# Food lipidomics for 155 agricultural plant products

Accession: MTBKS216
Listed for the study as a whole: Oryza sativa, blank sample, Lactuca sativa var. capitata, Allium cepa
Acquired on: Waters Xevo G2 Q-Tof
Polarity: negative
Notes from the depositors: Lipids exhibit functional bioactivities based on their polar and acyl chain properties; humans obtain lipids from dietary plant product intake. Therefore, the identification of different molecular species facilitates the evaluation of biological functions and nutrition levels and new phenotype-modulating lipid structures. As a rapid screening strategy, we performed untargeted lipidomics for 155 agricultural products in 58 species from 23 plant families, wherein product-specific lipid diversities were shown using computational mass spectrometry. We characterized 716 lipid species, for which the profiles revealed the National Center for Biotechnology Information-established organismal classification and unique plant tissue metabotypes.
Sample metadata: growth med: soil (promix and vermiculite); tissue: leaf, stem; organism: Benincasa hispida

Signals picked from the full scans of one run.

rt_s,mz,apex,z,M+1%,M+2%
303,927.629,7.0e2,-,-,-
303,867.638,6.3e2,-,-,-
303,783.577,4.7e2,-,-,-
303,803.583,4.7e2,-,-,-
303,959.508,4.6e2,-,-,-
303,804.570,3.8e2,-,-,-
303,1111.499,3.7e2,-,-,-
303,855.597,3.6e2,-,-,-
303,1113.500,3.5e2,-,-,-
303,106.039,3.3e2,-,-,-
303,849.603,3.1e2,-,-,-
303,996.536,2.1e2,-,-,-
303,926.623,5.2e2,-,-,-
303,800.539,3.3e2,-,-,-
303,137.009,2.3e2,-,-,-
303,870.493,2.6e2,-,-,-
304,982.523,5.5e2,-,-,-
304,826.576,4.0e2,-,-,-
304,857.604,3.7e2,-,-,-
304,893.662,4.1e2,-,-,-
304,1008.528,3.2e2,-,-,-
305,987.501,5.7e2,-,-,-
305,989.635,3.8e2,-,-,-
305,670.456,2.9e2,-,-,-
305,691.445,2.5e2,-,-,-
305,1067.503,4.2e2,-,-,-
305,299.202,3.4e2,-,-,-
305,101.930,2.1e2,-,-,-
305,219.848,3.7e2,-,-,-
305,134.035,2.2e2,-,-,-
305,1050.504,2.1e2,-,-,-
305,1015.532,3.6e2,-,-,-
305,1012.562,3.5e2,-,-,-
305,134.897,3.3e2,-,-,-
305,1600.210,2.8e2,-,-,-
305,1013.533,2.7e2,-,-,-
305,221.846,2.4e2,-,-,-
306,1084.501,6.5e2,-,-,-
306,828.654,5.3e2,-,-,-
306,815.559,4.2e2,-,-,-
306,1112.488,3.2e2,-,-,-
306,901.564,2.9e2,-,-,-
306,996.555,2.8e2,-,-,-
306,959.495,6.8e2,1,50,-
306,1008.541,4.3e2,-,-,-
306,124.051,4.3e2,-,-,-
306,1068.517,4.2e2,-,-,-
306,858.614,4.2e2,-,-,-
306,828.573,3.9e2,-,-,-
306,868.543,3.7e2,-,-,-
306,693.448,3.1e2,-,-,-
306,672.466,2.0e2,-,-,-
306,824.553,3.3e2,-,-,-
306,828.586,2.8e2,-,-,-
306,142.883,2.4e2,-,-,-
306,694.444,2.4e2,-,-,-
306,671.478,2.3e2,-,-,-
307,844.619,7.0e2,-,-,-
307,1038.542,3.5e2,-,-,-
307,747.514,3.0e2,-,-,-
307,957.543,2.7e2,-,-,-
307,320.720,2.4e2,-,-,-
307,1010.544,3.7e2,-,-,-
307,1021.526,3.5e2,-,-,-
307,1039.521,2.0e2,-,-,-
307,984.549,4.2e2,-,-,-
307,960.510,3.7e2,-,-,-
307,322.722,2.8e2,-,-,-
307,255.823,2.8e2,-,-,-
307,1036.555,2.2e2,-,-,-
307,144.880,2.5e2,-,-,-
308,943.494,6.3e2,-,-,-
308,1083.517,5.4e2,-,-,-
308,802.575,5.3e2,-,-,-
308,988.507,5.1e2,-,-,-
308,1015.513,3.8e2,-,-,-
308,322.716,2.4e2,-,-,-
308,533.460,4.8e2,-,-,-
308,855.610,4.6e2,-,-,-
308,1001.546,2.3e2,-,-,-
308,846.609,2.2e2,-,-,-
309,723.538,4.5e2,-,-,-
309,1037.523,4.2e2,-,-,-
309,187.944,2.2e2,-,-,-
309,800.537,2.1e2,-,-,-
309,199.806,4.9e2,-,-,-
309,1020.539,2.4e2,-,-,-
310,859.637,3.6e2,-,-,-
310,1083.508,7.6e2,-,-,-
310,855.592,5.6e2,-,-,-
310,961.498,4.4e2,-,-,-
310,828.598,3.2e2,-,-,-
310,1086.511,2.4e2,-,-,-
310,134.037,2.0e2,-,-,-
310,856.610,5.3e2,-,-,-
310,485.285,3.0e2,-,-,-
310,877.629,2.8e2,1,64,-
310,136.054,2.2e2,-,-,-
311,1086.490,5.2e2,-,-,-
311,221.842,3.8e2,-,-,-
311,669.464,3.8e2,-,-,-
311,142.886,3.3e2,-,-,-
311,984.538,7.1e2,-,-,-
311,691.439,3.7e2,-,-,-
311,1111.497,3.5e2,-,-,-
311,750.555,3.0e2,-,-,-
311,695.472,2.4e2,-,-,-
311,1039.523,2.3e2,-,-,-
311,299.205,4.3e2,-,-,-
311,1028.561,3.9e2,-,-,-
311,200.858,2.4e2,-,-,-
311,137.010,2.0e2,-,-,-
312,1004.572,6.4e2,-,-,-
312,1009.543,6.3e2,-,-,-
312,219.846,5.3e2,-,-,-
312,144.880,4.5e2,-,-,-
312,1013.585,4.4e2,-,-,-
312,972.709,3.7e2,-,-,-
312,1024.538,2.3e2,-,-,-
312,968.541,2.2e2,-,-,-
313,1007.546,7.5e2,-,-,-
313,1049.528,5.7e2,-,-,-
313,199.809,5.3e2,-,-,-
313,134.893,3.5e2,-,-,-
313,134.898,3.4e2,-,-,-
313,1022.571,3.3e2,-,-,-
313,1029.588,2.9e2,-,-,-
313,1026.583,2.8e2,-,-,-
313,1016.568,2.5e2,-,-,-
314,1028.423,6.4e2,-,-,-
314,1008.530,4.5e2,-,-,-
314,1025.562,3.9e2,-,-,-
315,1079.409,7.1e2,-,-,-
315,936.536,6.7e2,-,-,-
315,935.538,4.5e2,-,-,-
315,986.557,4.0e2,-,-,-
315,1002.566,2.8e2,-,-,-
315,1074.610,2.6e2,-,-,-
316,1096.471,3.8e2,-,-,-
316,932.499,3.7e2,-,-,-
316,1069.393,2.5e2,-,-,-
316,1072.405,2.2e2,-,-,-
318,1008.557,5.3e2,-,-,-
318,1032.559,5.1e2,-,-,-
318,255.824,3.7e2,-,-,-
318,1050.534,3.1e2,-,-,-
318,992.489,2.8e2,-,-,-
318,1010.470,2.6e2,-,-,-
318,1010.555,2.2e2,-,-,-
319,1049.514,7.2e2,-,-,-
319,1001.557,7.1e2,-,-,-
319,985.546,7.0e2,-,-,-
319,961.546,5.1e2,-,-,-
319,992.541,4.2e2,1,84,-
319,1059.562,4.2e2,-,-,-
319,1031.556,4.1e2,-,-,-
319,1056.554,4.0e2,-,-,-
319,934.545,2.4e2,-,-,-
319,1041.561,2.0e2,-,-,-
320,1003.567,7.7e2,-,-,-
320,1000.567,7.3e2,-,-,-
320,906.663,7.0e2,1,23,-
320,195.813,5.5e2,-,-,-
320,1021.562,4.6e2,-,-,-
322,1026.539,4.7e2,-,-,-
322,199.807,4.2e2,-,-,-
322,1012.569,3.7e2,1,87,77
323,870.618,6.8e2,-,-,-
323,322.716,2.5e2,-,-,-
323,106.044,2.2e2,-,-,-
323,1004.667,2.2e2,-,-,-
323,690.587,6.8e2,1,44,-
323,769.590,3.6e2,-,-,-
324,669.449,6.7e2,-,-,-
324,146.880,3.1e2,-,-,-
324,691.435,3.0e2,1,59,-
324,772.596,2.7e2,-,-,-
324,816.601,2.5e2,-,-,-
324,858.614,2.4e2,-,-,-
325,671.460,4.6e2,-,-,-
325,701.595,3.7e2,-,-,-
325,940.678,2.6e2,-,-,-
325,987.668,2.3e2,-,-,-
325,672.575,7.6e2,-,-,-
325,966.565,5.2e2,-,-,-
325,912.671,2.0e2,-,-,-
325,136.054,2.0e2,-,-,-
326,864.652,4.7e2,-,-,-
326,814.571,3.6e2,-,-,-
326,884.673,3.1e2,-,-,-
326,831.612,2.2e2,-,-,-
326,695.469,3.0e2,-,-,-
326,726.624,2.5e2,-,-,-
326,1004.497,1.9e2,-,-,-
327,1002.744,5.1e2,-,-,-
327,856.612,4.7e2,-,-,-
327,924.646,3.2e2,-,-,-
327,750.641,2.1e2,-,-,-
327,669.460,7.5e2,-,-,-
327,714.613,4.8e2,-,-,-
